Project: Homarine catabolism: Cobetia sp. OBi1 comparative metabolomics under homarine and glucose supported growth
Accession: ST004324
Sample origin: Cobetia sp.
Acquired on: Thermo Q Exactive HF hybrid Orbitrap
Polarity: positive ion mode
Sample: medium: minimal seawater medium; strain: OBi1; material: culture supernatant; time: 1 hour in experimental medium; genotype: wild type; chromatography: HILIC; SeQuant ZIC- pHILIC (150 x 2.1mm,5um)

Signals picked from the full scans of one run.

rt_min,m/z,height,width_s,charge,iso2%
6.92,143.040,1.9e4,19,-,-
6.94,422.112,8.6e4,19,-,-
6.94,60.058,7.9e4,15,-,-
6.94,167.045,2.7e4,25,-,-
6.94,273.127,2.4e4,12,-,-
6.95,89.108,1.3e5,178,-,-
6.95,243.114,1.1e5,11,-,-
6.95,400.888,4.0e4,14,-,-
6.95,95.019,2.9e4,19,-,-
6.95,179.118,2.2e4,16,-,-
6.95,334.311,1.9e4,6,-,-
6.97,183.186,1.3e5,22,-,-
6.97,105.045,7.1e4,8,-,-
6.97,60.068,2.5e4,11,-,-
6.97,117.066,2.5e4,19,-,-
6.97,367.030,2.2e4,6,-,-
6.97,406.057,2.2e4,11,-,-
6.97,148.040,2.2e4,12,-,-
6.97,212.213,2.1e4,8,-,-
6.97,239.150,2.0e4,25,-,-
6.97,208.935,1.8e4,7,-,-
6.98,166.059,3.9e4,11,-,-
6.98,116.127,2.5e4,44,-,-
6.98,294.207,2.2e4,19,-,-
6.98,338.161,1.9e4,13,-,-
7.00,193.095,3.4e4,20,-,-
7.00,156.102,1.8e4,12,-,-
7.01,272.970,1.6e5,66,-,-
7.01,294.952,5.1e4,38,-,-
7.01,214.984,3.1e4,18,-,-
7.01,232.093,2.3e4,6,-,-
7.01,340.349,2.1e4,8,-,-
7.01,144.928,1.8e4,6,-,-
7.03,250.052,8.5e4,43,-,-
7.03,128.954,4.9e4,22,-,-
7.03,391.961,3.5e4,16,-,-
7.03,236.074,3.2e4,43,-,-
7.03,62.983,2.9e4,37,-,-
7.03,73.085,2.6e4,80,-,-
7.03,97.065,2.4e4,11,-,-
7.03,352.260,2.4e4,41,-,-
7.03,150.113,2.3e4,27,-,-
7.05,139.031,1.6e5,14,-,-
7.05,175.102,1.2e5,17,-,-
7.05,112.051,6.6e4,34,-,-
7.05,164.067,4.3e4,17,-,-
7.05,469.939,3.0e4,13,-,-
7.05,157.170,3.0e4,35,-,-
7.05,282.031,2.6e4,25,-,-
7.05,213.094,2.5e4,13,-,-
7.05,141.066,2.4e4,42,-,-
7.05,173.129,2.1e4,10,-,-
7.05,208.181,1.8e4,14,-,-
7.06,119.053,1.4e5,18,-,-
7.06,60.058,9.0e4,7,-,-
7.06,99.025,4.8e4,11,-,-
7.06,141.114,3.8e4,63,-,-
7.06,99.039,3.3e4,18,-,-
7.06,186.186,3.0e4,13,-,-
7.06,79.042,2.5e4,53,-,-
7.06,397.399,2.1e4,7,-,-
7.06,144.081,2.0e4,7,-,-
7.08,128.082,3.6e4,21,-,-
7.08,85.040,2.7e4,11,-,-
7.08,155.005,2.4e4,10,-,-
7.08,384.359,2.1e4,23,-,-
7.09,95.050,3.2e4,12,-,-
7.09,153.077,2.9e4,65,-,-
7.09,286.249,2.7e4,10,-,-
7.11,299.044,4.6e4,5,-,-
7.11,84.082,2.7e4,25,-,-
7.11,129.103,2.7e4,54,-,-
7.11,131.082,2.5e4,22,-,-
7.14,126.067,9.1e4,211,-,-
7.14,145.097,3.7e4,17,-,-
7.14,438.193,3.3e4,8,-,-
7.14,229.200,3.1e4,63,-,-
7.14,101.080,2.7e4,13,-,-
7.14,182.191,2.7e4,15,-,-
7.17,521.170,8.3e4,12,-,-
7.17,195.088,3.5e4,21,-,-
7.17,172.097,3.3e4,57,-,-
7.18,365.172,1.1e5,10,-,-
7.18,472.177,1.1e5,75,-,-
7.18,163.001,4.2e4,6,-,-
7.20,99.056,1.1e5,267,-,-
7.20,451.198,6.0e4,17,-,-
7.20,123.492,3.4e4,9,-,-
7.20,216.096,3.2e4,21,-,-
7.21,131.163,1.6e5,25,-,-
7.21,286.160,9.4e4,16,-,-
7.21,710.275,6.9e4,11,-,-
7.21,759.268,5.4e4,9,-,-
7.21,152.082,4.7e4,9,-,-
7.21,257.153,3.3e4,12,-,-
7.23,82.053,4.2e4,20,-,-
7.23,140.107,3.7e4,7,-,-
7.24,715.305,1.5e5,8,1,-
7.24,312.196,1.4e5,19,-,-
7.24,165.988,1.2e5,18,-,-
7.24,180.383,7.7e4,15,-,-
7.24,349.166,6.0e4,20,-,-
7.24,240.066,4.6e4,16,-,-
7.26,191.139,8.6e4,12,-,-
7.26,104.969,6.2e4,14,-,-
7.26,150.965,5.9e4,13,-,-
7.26,213.124,5.7e4,11,-,-
7.26,238.153,5.2e4,10,-,-
7.26,152.038,3.8e4,14,-,-
7.27,326.175,1.4e5,19,-,-
7.27,151.050,9.6e4,11,-,-
7.27,191.046,8.5e4,13,-,-
7.27,227.819,7.0e4,23,-,-
7.27,409.212,6.7e4,18,-,-
7.27,317.084,6.7e4,14,-,-
7.27,155.046,4.8e4,14,-,-
7.27,126.078,4.8e4,54,-,-
7.27,136.051,4.2e4,19,-,-
7.27,215.088,4.1e4,6,-,-
7.27,138.092,3.5e4,23,-,-
7.29,141.066,8.0e4,14,-,-
7.29,245.096,7.3e4,20,-,-
7.29,428.207,6.9e4,18,-,-
7.29,299.155,6.8e4,18,-,-
7.29,129.066,5.9e4,25,-,-
7.29,86.097,5.7e4,19,-,-
7.29,136.087,3.6e4,41,-,-
7.30,119.992,1.5e5,20,-,-
7.30,100.937,8.3e4,9,-,-
7.30,115.948,7.8e4,17,-,-
7.30,382.176,6.7e4,20,-,-
7.30,152.071,4.3e4,20,-,-
7.32,216.066,1.1e5,14,-,-
7.32,327.207,9.7e4,13,-,-
7.32,182.166,9.3e4,175,-,-
7.32,181.644,6.9e4,17,-,-
7.32,138.067,5.9e4,18,-,-
7.32,473.266,5.6e4,40,-,-
7.32,185.067,5.0e4,15,-,-
7.32,178.123,4.5e4,44,-,-
7.32,136.995,4.1e4,12,-,-
7.33,127.051,1.3e5,19,-,-
7.33,60.058,1.1e5,21,-,-
7.33,115.051,7.1e4,15,-,-
7.33,695.169,5.3e4,10,-,-
7.33,140.127,4.2e4,13,-,-
7.33,85.040,3.9e4,13,-,-
7.33,204.124,3.6e4,10,-,-
7.33,173.092,3.4e4,26,-,-
7.33,94.029,3.2e4,14,-,-
7.33,184.061,2.6e4,6,-,-
7.35,93.041,1.1e5,59,-,-
7.35,217.061,6.3e4,15,-,-
7.35,361.184,4.1e4,20,-,-
7.35,708.513,4.1e4,20,-,-
7.36,111.045,1.3e5,13,-,-
7.36,109.040,6.3e4,15,-,-
7.36,199.181,4.9e4,9,-,-
7.36,301.163,4.9e4,7,-,-
7.36,62.073,4.7e4,14,-,-
7.36,141.114,4.3e4,42,-,-
7.36,246.243,3.1e4,83,-,-
7.38,355.935,3.9e4,27,-,-
7.39,375.157,3.0e4,75,-,-
7.41,105.045,7.2e4,15,-,-
7.41,133.064,3.8e4,33,-,-
7.41,147.081,3.1e4,15,-,-
7.41,125.110,2.8e4,10,-,-
7.41,212.213,2.3e4,5,-,-
7.42,126.105,9.5e4,15,-,-
7.42,244.264,3.1e4,34,-,-
7.42,275.278,3.0e4,11,-,-
7.44,188.128,4.0e4,11,-,-
7.44,437.044,3.8e4,109,-,-
7.44,127.062,3.5e4,83,-,-
7.44,159.150,3.0e4,33,-,-
7.44,314.147,2.4e4,13,-,-
7.44,155.118,2.2e4,34,-,-
7.45,163.051,1.6e5,13,-,-
7.45,168.066,1.1e5,11,-,-
7.45,126.055,6.4e4,22,-,-
7.45,195.088,5.0e4,17,-,-
7.45,84.058,4.0e4,17,-,-
7.45,136.051,3.0e4,7,-,-
7.45,243.207,2.4e4,20,-,-
7.45,151.098,2.2e4,12,-,-
7.45,258.280,2.1e4,7,-,-
7.47,162.076,1.2e5,10,-,-
7.47,93.045,7.7e4,53,-,-
7.47,457.070,5.2e4,13,-,-
7.47,114.067,4.1e4,35,-,-
7.47,172.097,4.0e4,38,-,-
7.47,154.087,3.4e4,48,-,-
7.47,185.165,3.0e4,13,-,-
7.47,207.041,2.6e4,20,-,-
7.47,135.077,2.3e4,7,-,-
7.47,242.113,2.1e4,11,-,-
7.47,130.050,1.9e4,5,-,-
7.48,98.061,3.9e4,22,-,-
7.48,316.285,2.5e4,10,-,-
